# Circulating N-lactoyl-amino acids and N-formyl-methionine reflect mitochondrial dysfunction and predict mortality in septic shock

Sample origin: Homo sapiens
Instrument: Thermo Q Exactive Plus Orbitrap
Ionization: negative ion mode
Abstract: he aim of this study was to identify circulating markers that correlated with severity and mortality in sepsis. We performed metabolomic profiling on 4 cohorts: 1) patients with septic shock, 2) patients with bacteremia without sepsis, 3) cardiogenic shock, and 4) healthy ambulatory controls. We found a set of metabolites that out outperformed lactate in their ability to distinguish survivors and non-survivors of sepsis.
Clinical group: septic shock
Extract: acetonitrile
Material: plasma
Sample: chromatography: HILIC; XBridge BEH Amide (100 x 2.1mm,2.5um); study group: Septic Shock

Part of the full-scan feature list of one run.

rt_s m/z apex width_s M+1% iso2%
311 76.028 1.1e5 7 - -
311 152.047 7.9e4 8 - -
312 153.017 9.1e5 12 - -
312 242.078 6.7e5 3 - -
312 215.067 6.4e5 6 - -
312 171.041 4.5e5 6 - -
312 282.119 4.0e5 5 - -
312 267.079 3.1e5 10 - -
312 243.135 2.9e5 15 - -
312 201.038 2.1e5 14 - -
312 186.077 1.6e5 15 - -
312 171.027 1.5e5 17 - -
312 387.122 1.3e5 7 - -
312 546.172 1.2e5 9 - -
312 113.993 1.0e5 8 - -
313 253.056 8.6e5 15 - -
313 135.036 5.7e5 14 - -
313 259.077 5.5e5 15 - -
313 310.114 5.4e5 5 - -
313 181.029 4.5e5 5 - -
313 162.041 4.3e5 6 - -
313 316.134 3.8e5 4 - -
313 547.169 3.7e5 20 - -
313 288.140 2.4e5 5 - -
313 135.012 1.8e5 6 - -
313 111.009 1.6e5 12 - -
313 99.020 1.5e5 72 - -
313 303.113 1.4e5 10 - -
314 223.020 6.0e5 11 - -
314 252.074 2.0e5 7 - -
314 181.009 1.5e5 8 - -
314 112.999 8.2e4 11 - -
315 348.140 6.5e5 5 - -
315 617.303 5.2e5 4 - -
315 125.018 4.9e5 5 - -
315 159.041 4.2e5 5 - -
315 305.023 3.1e5 9 - -
315 263.012 1.2e5 7 - -
315 277.051 1.1e5 7 - -
315 217.048 9.8e4 7 - -
315 125.036 9.3e4 7 - -
315 236.971 8.7e4 11 - -
315 161.009 5.7e4 8 - -
316 158.082 7.3e5 5 - -
316 464.208 5.8e5 5 - -
316 458.188 5.4e5 5 - -
316 160.089 4.6e5 5 - -
316 469.208 4.4e5 4 - -
316 245.043 4.2e5 6 - -
316 275.054 3.1e5 8 - -
316 225.088 3.1e5 15 - -
316 187.097 3.0e5 5 - -
316 172.025 2.0e5 6 - -
316 283.264 1.5e5 12 - -
316 199.007 1.0e5 9 - -
316 310.999 9.1e4 5 - -
316 223.082 8.2e4 19 - -
316 472.218 7.6e4 5 - -
316 199.170 6.1e4 12 - -
318 341.136 9.3e5 5 - -
318 271.006 6.4e5 5 - -
318 189.003 5.8e5 5 - -
318 96.021 5.5e5 5 - -
318 322.083 5.2e5 6 - -
318 124.015 4.8e5 5 - -
318 334.119 4.1e5 5 - -
318 353.105 4.0e5 5 - -
318 183.029 3.9e5 5 - -
318 353.009 3.1e5 5 - -
318 278.981 2.2e5 6 - -
318 331.027 2.1e5 5 - -
318 286.134 2.1e5 5 - -
318 264.035 1.4e5 6 - -
318 117.929 1.3e5 21 - -
318 211.028 1.1e5 8 - -
318 427.126 6.7e4 6 - -
318 138.020 5.8e4 11 - -
318 132.020 5.7e4 10 - -
319 293.114 5.8e5 5 - -
319 415.184 1.7e5 6 - -
319 289.050 8.2e4 8 - -
319 562.208 8.1e4 5 - -
319 373.044 7.0e4 5 - -
319 113.036 6.8e4 27 - -
319 214.072 5.9e4 7 - -
320 444.185 4.2e5 5 - -
320 324.094 3.1e5 5 - -
320 116.972 1.7e5 9 - -
320 283.030 1.5e5 7 - -
320 206.067 1.1e5 5 - -
320 166.984 8.9e4 11 - -
320 172.958 5.6e4 10 - -
320 132.868 5.2e4 5 - -
320 141.011 5.1e4 6 - -
321 329.109 7.1e5 5 36 -
321 253.057 7.1e5 6 - -
321 88.041 7.0e5 6 - -
321 159.077 4.8e5 5 - -
321 359.099 4.8e5 5 - -
321 259.077 4.4e5 6 - -
